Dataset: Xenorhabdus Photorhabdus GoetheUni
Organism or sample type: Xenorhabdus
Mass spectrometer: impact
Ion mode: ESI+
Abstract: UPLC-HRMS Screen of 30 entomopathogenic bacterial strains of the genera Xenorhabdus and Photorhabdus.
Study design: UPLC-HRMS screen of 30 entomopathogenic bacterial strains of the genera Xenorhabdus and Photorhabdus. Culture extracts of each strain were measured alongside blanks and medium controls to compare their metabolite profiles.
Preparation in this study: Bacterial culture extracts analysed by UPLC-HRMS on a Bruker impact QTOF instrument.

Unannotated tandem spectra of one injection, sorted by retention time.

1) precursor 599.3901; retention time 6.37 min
No., Mass, int
1, 116.069, 25
2, 185.165, 96
3, 213.159, 179
4, 244.129, 120
5, 245.132, 21
6, 326.243, 999
7, 327.247, 155
8, 342.182, 21
9, 360.192, 32
10, 425.312, 20

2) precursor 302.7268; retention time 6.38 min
No., Mass, int
1, 95.084, 225
2, 129.101, 999
3, 169.098, 93
4, 238.154, 97
5, 257.197, 202
6, 287.872, 162
7, 288.207, 89
8, 293.883, 191
9, 294.216, 97
10, 302.728, 118

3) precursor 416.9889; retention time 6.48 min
No., Mass, int
1, 129.101, 519
2, 159.091, 659
3, 392.710, 737
4, 393.212, 433
5, 401.224, 999
6, 406.709, 869
7, 407.209, 435
8, 412.989, 738
9, 413.322, 680
10, 415.221, 769

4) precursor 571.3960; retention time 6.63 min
No., Mass, int
1, 171.149, 158
2, 172.152, 14
3, 199.144, 135
4, 200.147, 11
5, 312.228, 999
6, 313.231, 170
7, 314.234, 22

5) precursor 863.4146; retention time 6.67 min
No., Mass, int
1, 159.091, 194
2, 197.128, 142
3, 216.097, 174
4, 296.196, 206
5, 315.181, 138
6, 334.155, 158
7, 360.192, 177
8, 473.276, 658
9, 474.276, 156
10, 863.419, 999

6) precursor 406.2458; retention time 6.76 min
No., Mass, int
1, 129.101, 679
2, 158.080, 163
3, 232.133, 460
4, 250.143, 999
5, 251.147, 200
6, 326.242, 154
7, 396.953, 213
8, 401.968, 267
9, 402.302, 264
10, 403.985, 135

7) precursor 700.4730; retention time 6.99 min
No., Mass, int
1, 196.133, 178
2, 197.128, 104
3, 310.213, 668
4, 311.213, 96
5, 328.222, 275
6, 329.227, 120
7, 408.247, 330
8, 423.295, 114
9, 441.306, 999
10, 442.310, 219

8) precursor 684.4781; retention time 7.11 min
No., Mass, int
1, 185.165, 145
2, 196.133, 58
3, 213.159, 325
4, 312.228, 365
5, 326.243, 419
6, 327.247, 75
7, 425.311, 999
8, 426.315, 242
9, 439.327, 205
10, 440.330, 52

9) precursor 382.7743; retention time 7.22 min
No., Mass, int
1, 120.079, 301
2, 129.101, 187
3, 144.079, 263
4, 166.086, 115
5, 188.146, 408
6, 260.172, 117
7, 286.147, 999
8, 298.212, 183
9, 381.196, 160
10, 381.256, 114

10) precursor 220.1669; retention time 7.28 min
No., Mass, int
1, 95.087, 517
2, 103.050, 746
3, 114.090, 999
4, 118.041, 539
5, 119.048, 539
6, 121.066, 539
7, 122.094, 562
8, 135.044, 655
9, 178.122, 574
10, 204.172, 586

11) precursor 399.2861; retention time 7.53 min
No., Mass, int
1, 142.085, 75
2, 144.079, 999
3, 145.083, 111
4, 161.107, 294
5, 185.164, 74
6, 213.159, 164
7, 220.168, 100
8, 260.175, 213
9, 326.243, 837
10, 327.246, 165

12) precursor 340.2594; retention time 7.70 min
No., Mass, int
1, 95.084, 346
2, 129.101, 999
3, 221.165, 115
4, 257.196, 231
5, 298.729, 243
6, 323.231, 748
7, 328.905, 183
8, 337.017, 759
9, 337.267, 284
10, 340.259, 117

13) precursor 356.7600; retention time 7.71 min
No., Mass, int
1, 114.090, 69
2, 144.080, 999
3, 145.083, 94
4, 161.107, 263
5, 196.133, 201
6, 199.180, 103
7, 227.175, 279
8, 260.175, 479
9, 340.259, 513
10, 341.261, 108

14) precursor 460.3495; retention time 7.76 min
No., Mass, int
1, 129.101, 61
2, 374.281, 57
3, 397.969, 66
4, 443.347, 63
5, 449.019, 999
6, 449.354, 732
7, 449.688, 380
8, 450.023, 90
9, 453.354, 51
10, 460.350, 870

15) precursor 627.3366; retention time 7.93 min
No., Mass, int
1, 128.068, 241
2, 129.100, 158
3, 133.085, 151
4, 139.085, 946
5, 140.088, 94
6, 405.201, 999
7, 406.205, 174
8, 489.259, 678
9, 490.261, 198
10, 627.337, 227

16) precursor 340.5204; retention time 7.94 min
No., Mass, int
1, 95.084, 339
2, 109.099, 89
3, 129.101, 999
4, 155.142, 125
5, 257.197, 200
6, 323.231, 130
7, 328.906, 234
8, 329.241, 161
9, 337.017, 109
10, 337.266, 98

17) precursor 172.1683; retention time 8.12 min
No., Mass, int
1, 98.058, 174
2, 100.929, 190
3, 102.089, 238
4, 115.054, 385
5, 116.970, 159
6, 117.069, 170
7, 128.052, 182
8, 146.059, 174
9, 155.077, 186
10, 172.168, 999

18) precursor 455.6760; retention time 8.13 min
No., Mass, int
1, 326.244, 387
2, 444.348, 754
3, 444.682, 800
4, 445.017, 230
5, 448.677, 352
6, 449.011, 304
7, 449.346, 199
8, 453.691, 608
9, 454.023, 453
10, 455.681, 999

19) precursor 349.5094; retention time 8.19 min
No., Mass, int
1, 95.084, 400
2, 129.100, 999
3, 257.196, 195
4, 298.723, 126
5, 323.232, 347
6, 340.769, 191
7, 341.021, 133
8, 344.271, 155
9, 345.272, 186
10, 345.774, 130

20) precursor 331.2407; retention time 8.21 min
No., Mass, int
1, 95.084, 136
2, 96.086, 33
3, 101.042, 33
4, 105.067, 37
5, 124.075, 34
6, 129.101, 205
7, 130.085, 999
8, 131.088, 44
9, 268.209, 36
10, 331.240, 54

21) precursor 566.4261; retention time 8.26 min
No., Mass, int
1, 102.066, 425
2, 103.073, 159
3, 109.073, 332
4, 124.079, 407
5, 131.087, 155
6, 133.084, 999
7, 146.093, 267
8, 177.111, 497
9, 196.133, 246
10, 340.259, 222

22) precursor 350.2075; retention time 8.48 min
No., Mass, int
1, 95.084, 345
2, 101.104, 118
3, 109.098, 121
4, 120.079, 413
5, 129.101, 999
6, 130.105, 98
7, 144.079, 98
8, 203.138, 89
9, 238.154, 139
10, 257.197, 122

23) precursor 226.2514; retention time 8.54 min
No., Mass, int
1, 97.088, 217
2, 97.098, 211
3, 103.053, 195
4, 105.041, 181
5, 119.047, 240
6, 132.043, 293
7, 165.053, 291
8, 176.793, 408
9, 224.235, 634
10, 226.254, 999

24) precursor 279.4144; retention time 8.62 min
No., Mass, int
1, 95.083, 119
2, 101.105, 75
3, 112.076, 97
4, 129.101, 999
5, 139.085, 84
6, 201.046, 56
7, 205.133, 77
8, 212.177, 63
9, 240.167, 68
10, 257.198, 125

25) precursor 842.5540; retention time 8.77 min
No., Mass, int
1, 119.084, 999
2, 120.087, 63
3, 129.054, 60
4, 135.079, 313
5, 147.064, 54
6, 281.138, 175
7, 310.175, 54
8, 381.213, 48
9, 415.211, 607
10, 416.215, 120

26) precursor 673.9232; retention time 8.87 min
No., Mass, int
1, 102.066, 190
2, 103.073, 169
3, 131.087, 230
4, 133.085, 999
5, 147.100, 228
6, 175.115, 171
7, 177.112, 490
8, 235.155, 149
9, 261.138, 886
10, 262.142, 186

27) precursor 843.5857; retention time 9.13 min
No., Mass, int
1, 267.170, 328
2, 285.181, 330
3, 370.269, 179
4, 398.264, 999
5, 399.268, 221
6, 511.348, 992
7, 512.351, 284
8, 624.432, 523
9, 625.435, 177
10, 737.516, 374

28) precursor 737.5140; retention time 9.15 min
No., Mass, int
1, 103.073, 286
2, 124.078, 313
3, 133.084, 999
4, 134.088, 205
5, 146.094, 178
6, 147.099, 246
7, 153.100, 178
8, 173.116, 195
9, 177.111, 272
10, 221.140, 163

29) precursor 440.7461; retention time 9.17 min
No., Mass, int
1, 95.083, 102
2, 186.149, 89
3, 214.143, 199
4, 219.113, 91
5, 406.245, 99
6, 432.250, 70
7, 432.763, 61
8, 437.193, 999
9, 438.197, 295
10, 440.744, 62

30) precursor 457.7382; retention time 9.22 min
No., Mass, int
1, 320.662, 235
2, 321.163, 179
3, 377.206, 222
4, 378.197, 191
5, 378.702, 160
6, 399.217, 454
7, 399.717, 279
8, 400.216, 391
9, 413.709, 302
10, 457.738, 999

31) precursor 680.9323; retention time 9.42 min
No., Mass, int
1, 133.084, 561
2, 157.132, 313
3, 177.114, 336
4, 185.127, 637
5, 256.166, 999
6, 369.249, 641
7, 468.318, 686
8, 539.356, 302
9, 596.339, 520
10, 680.934, 573

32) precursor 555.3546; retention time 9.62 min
No., Mass, int
1, 98.082, 123
2, 129.101, 94
3, 133.084, 109
4, 137.070, 167
5, 179.081, 169
6, 196.107, 342
7, 197.112, 82
8, 217.100, 999
9, 218.102, 143
10, 219.098, 78

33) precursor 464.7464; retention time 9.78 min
No., Mass, int
1, 95.084, 467
2, 129.101, 243
3, 442.229, 380
4, 442.733, 359
5, 446.305, 297
6, 453.689, 241
7, 455.738, 270
8, 456.245, 214
9, 461.315, 210
10, 464.747, 999

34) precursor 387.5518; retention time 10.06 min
No., Mass, int
1, 95.084, 588
2, 129.101, 797
3, 337.263, 386
4, 340.768, 386
5, 341.015, 227
6, 368.936, 266
7, 374.943, 274
8, 379.054, 643
9, 379.305, 999
10, 383.805, 424

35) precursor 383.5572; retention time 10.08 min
No., Mass, int
1, 95.084, 188
2, 109.099, 85
3, 129.101, 999
4, 130.106, 62
5, 205.132, 55
6, 212.175, 58
7, 216.135, 54
8, 222.159, 54
9, 257.197, 120
10, 323.232, 92

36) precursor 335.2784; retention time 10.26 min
No., Mass, int
1, 95.083, 84
2, 103.053, 76
3, 107.048, 51
4, 120.079, 999
5, 121.085, 49
6, 129.100, 52
7, 131.048, 52
8, 166.086, 224
9, 286.216, 145
10, 332.227, 65

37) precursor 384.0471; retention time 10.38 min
No., Mass, int
1, 95.084, 238
2, 129.101, 333
3, 337.263, 194
4, 368.939, 183
5, 374.945, 203
6, 375.802, 361
7, 376.050, 252
8, 379.055, 132
9, 379.304, 133
10, 384.048, 999

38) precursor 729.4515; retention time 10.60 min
No., Mass, int
1, 129.102, 266
2, 157.132, 352
3, 173.119, 247
4, 196.111, 295
5, 267.179, 262
6, 355.236, 295
7, 460.317, 999
8, 461.321, 342
9, 649.439, 414
10, 651.432, 247

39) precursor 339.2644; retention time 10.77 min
No., Mass, int
1, 95.085, 258
2, 97.102, 288
3, 109.099, 999
4, 124.075, 304
5, 139.085, 304
6, 144.984, 252
7, 148.987, 273
8, 149.989, 237
9, 204.139, 355
10, 299.154, 288

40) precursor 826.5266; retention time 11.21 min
No., Mass, int
1, 137.070, 97
2, 211.107, 102
3, 282.182, 97
4, 310.178, 123
5, 381.214, 144
6, 407.215, 89
7, 488.274, 999
8, 489.277, 253
9, 494.298, 72
10, 826.530, 847

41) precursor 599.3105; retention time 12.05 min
No., Mass, int
1, 306.203, 76
2, 507.318, 251
3, 508.323, 73
4, 543.344, 55
5, 565.324, 517
6, 566.328, 160
7, 567.328, 39
8, 581.297, 37
9, 597.353, 86
10, 599.312, 999

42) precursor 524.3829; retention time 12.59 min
No., Mass, int
1, 95.084, 170
2, 239.237, 557
3, 240.127, 189
4, 313.273, 600
5, 359.244, 999
6, 359.746, 500
7, 360.243, 423
8, 360.744, 220
9, 405.212, 205
10, 479.250, 224

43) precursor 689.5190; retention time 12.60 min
No., Mass, int
1, 239.237, 76
2, 313.273, 81
3, 353.266, 724
4, 354.269, 999
5, 355.272, 615
6, 356.274, 83
7, 359.244, 235
8, 359.746, 98
9, 360.243, 102
10, 524.384, 79

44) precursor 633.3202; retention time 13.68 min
No., Mass, int
1, 119.084, 310
2, 120.087, 107
3, 121.092, 9
4, 129.054, 12
5, 133.063, 27
6, 134.066, 10
7, 580.313, 24
8, 601.292, 14
9, 612.342, 12
10, 633.321, 999

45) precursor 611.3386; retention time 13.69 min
No., Mass, int
1, 119.084, 999
2, 120.090, 55
3, 129.053, 58
4, 133.063, 100
5, 133.086, 82
6, 198.186, 52
7, 214.160, 104
8, 415.255, 66
9, 607.387, 48
10, 609.341, 301

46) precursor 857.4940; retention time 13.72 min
No., Mass, int
1, 211.107, 75
2, 226.951, 164
3, 282.179, 70
4, 310.175, 235
5, 362.926, 76
6, 381.212, 179
7, 382.216, 65
8, 494.296, 92
9, 565.334, 71
10, 857.499, 999

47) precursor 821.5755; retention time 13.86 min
No., Mass, int
1, 98.069, 73
2, 112.085, 300
3, 119.084, 469
4, 120.087, 51
5, 141.112, 999
6, 142.115, 59
7, 681.471, 141
8, 682.479, 53
9, 722.498, 134
10, 723.504, 65

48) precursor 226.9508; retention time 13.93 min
No., Mass, int
1, 96.935, 999
2, 97.937, 243
3, 114.947, 393
4, 115.080, 220
5, 117.055, 270
6, 121.063, 239
7, 130.067, 262
8, 141.932, 289
9, 169.941, 239
10, 224.233, 432

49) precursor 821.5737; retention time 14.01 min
No., Mass, int
1, 98.070, 54
2, 112.085, 299
3, 119.084, 536
4, 120.087, 61
5, 141.112, 999
6, 142.115, 79
7, 681.472, 157
8, 682.473, 65
9, 722.498, 164
10, 723.500, 80

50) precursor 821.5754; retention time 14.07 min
No., Mass, int
1, 98.070, 46
2, 112.085, 340
3, 119.084, 534
4, 120.087, 51
5, 141.112, 999
6, 142.115, 73
7, 681.471, 139
8, 682.476, 64
9, 722.498, 168
10, 723.502, 69

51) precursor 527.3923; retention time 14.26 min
No., Mass, int
1, 112.085, 239
2, 133.086, 327
3, 141.112, 693
4, 177.110, 149
5, 226.951, 300
6, 252.875, 226
7, 327.200, 256
8, 523.600, 999
9, 524.600, 388
10, 527.391, 588

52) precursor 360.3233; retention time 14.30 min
No., Mass, int
1, 103.073, 66
2, 121.065, 79
3, 123.114, 73
4, 127.055, 59
5, 140.114, 71
6, 158.964, 999
7, 159.967, 129
8, 226.950, 230
9, 357.265, 68
10, 360.323, 397

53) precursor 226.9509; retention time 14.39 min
No., Mass, int
1, 96.936, 546
2, 99.006, 360
3, 99.968, 328
4, 109.100, 268
5, 114.089, 497
6, 131.066, 306
7, 137.960, 344
8, 180.171, 273
9, 224.238, 999
10, 225.240, 410

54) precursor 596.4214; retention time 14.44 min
No., Mass, int
1, 125.130, 244
2, 133.084, 793
3, 142.937, 607
4, 158.964, 999
5, 177.112, 473
6, 184.887, 394
7, 226.952, 989
8, 310.311, 341
9, 320.864, 417
10, 327.335, 229

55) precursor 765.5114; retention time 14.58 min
No., Mass, int
1, 101.069, 53
2, 112.085, 332
3, 119.084, 408
4, 133.063, 46
5, 141.112, 999
6, 142.115, 58
7, 226.951, 93
8, 625.410, 115
9, 666.438, 75
10, 667.436, 49

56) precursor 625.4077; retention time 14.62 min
No., Mass, int
1, 119.084, 999
2, 120.088, 51
3, 158.964, 84
4, 216.925, 47
5, 226.951, 162
6, 439.198, 92
7, 495.265, 125
8, 496.267, 74
9, 551.327, 104
10, 607.394, 135

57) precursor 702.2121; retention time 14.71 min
No., Mass, int
1, 119.084, 293
2, 158.965, 171
3, 223.063, 234
4, 226.951, 999
5, 281.053, 116
6, 341.017, 110
7, 355.069, 376
8, 362.926, 252
9, 371.101, 231
10, 430.912, 132

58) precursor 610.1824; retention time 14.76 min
No., Mass, int
1, 147.064, 182
2, 149.043, 150
3, 221.085, 344
4, 239.094, 147
5, 266.999, 163
6, 281.051, 273
7, 299.062, 150
8, 355.069, 999
9, 356.070, 245
10, 357.066, 206

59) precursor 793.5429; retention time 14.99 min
No., Mass, int
1, 98.069, 55
2, 112.085, 272
3, 119.084, 299
4, 133.063, 96
5, 141.112, 999
6, 142.115, 80
7, 517.352, 85
8, 651.424, 93
9, 694.467, 228
10, 695.470, 92

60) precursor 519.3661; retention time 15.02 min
No., Mass, int
1, 107.964, 408
2, 111.042, 230
3, 129.053, 350
4, 135.080, 451
5, 158.965, 426
6, 226.951, 999
7, 239.237, 496
8, 318.160, 232
9, 385.292, 222
10, 517.368, 310
